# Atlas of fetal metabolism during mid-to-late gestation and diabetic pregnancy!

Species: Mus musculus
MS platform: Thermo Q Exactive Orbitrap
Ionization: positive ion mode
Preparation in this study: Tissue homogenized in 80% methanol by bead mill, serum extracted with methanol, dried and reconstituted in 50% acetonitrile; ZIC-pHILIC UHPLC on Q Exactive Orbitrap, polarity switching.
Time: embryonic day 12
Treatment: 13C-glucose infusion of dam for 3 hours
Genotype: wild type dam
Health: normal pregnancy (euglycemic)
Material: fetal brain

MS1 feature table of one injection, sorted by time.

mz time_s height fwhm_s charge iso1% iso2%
212.0697 1614 6.0e3 49 - - -
104.0826 1614 4.7e3 53 - - -
116.1071 1614 4.0e3 25 - - -
153.0504 1614 3.9e3 64 - - -
309.1799 1614 3.8e3 193 - - -
141.0655 1614 3.7e3 50 - - -
229.1794 1614 3.6e3 28 - - -
204.0862 1614 3.6e3 46 - - -
143.0701 1614 3.6e3 63 - - -
366.2093 1618 4.4e3 171 - - -
385.1456 1618 4.0e3 28 - - -
147.0762 1618 3.9e3 39 - - -
179.1062 1618 3.9e3 45 - - -
78.9562 1618 3.6e3 39 - - -
171.1042 1621 5.7e3 45 - - -
570.4555 1621 3.9e3 52 - - -
212.0632 1625 2.8e4 35 - - -
243.1947 1625 4.3e3 246 - - -
388.3408 1625 3.9e3 35 - - -
212.0115 1628 3.7e4 38 - - -
300.9274 1628 3.8e3 28 - - -
333.1882 1628 3.8e3 138 - - -
226.1218 1628 3.5e3 24 - - -
115.0697 1628 3.4e3 31 - - -
512.4138 1628 3.4e3 28 - - -
138.0911 1632 3.7e3 42 - - -
327.0767 1635 5.2e3 63 - - -
190.1162 1635 3.6e3 17 - - -
421.1993 1635 3.6e3 17 - - -
242.1745 1639 3.7e3 218 - - -
295.9718 1639 3.6e3 35 - - -
180.1127 1642 3.7e3 20 - - -
231.1584 1642 3.5e3 14 - - -
252.2062 1645 3.9e3 24 - - -
212.1777 1649 5.2e4 34 - - -
452.3931 1649 4.6e3 249 - - -
306.2990 1649 4.3e3 66 - - -
309.1800 1652 3.6e3 14 - - -
170.0808 1659 4.5e3 28 - - -
382.0392 1659 4.1e3 24 - - -
149.0595 1659 3.5e3 34 - - -
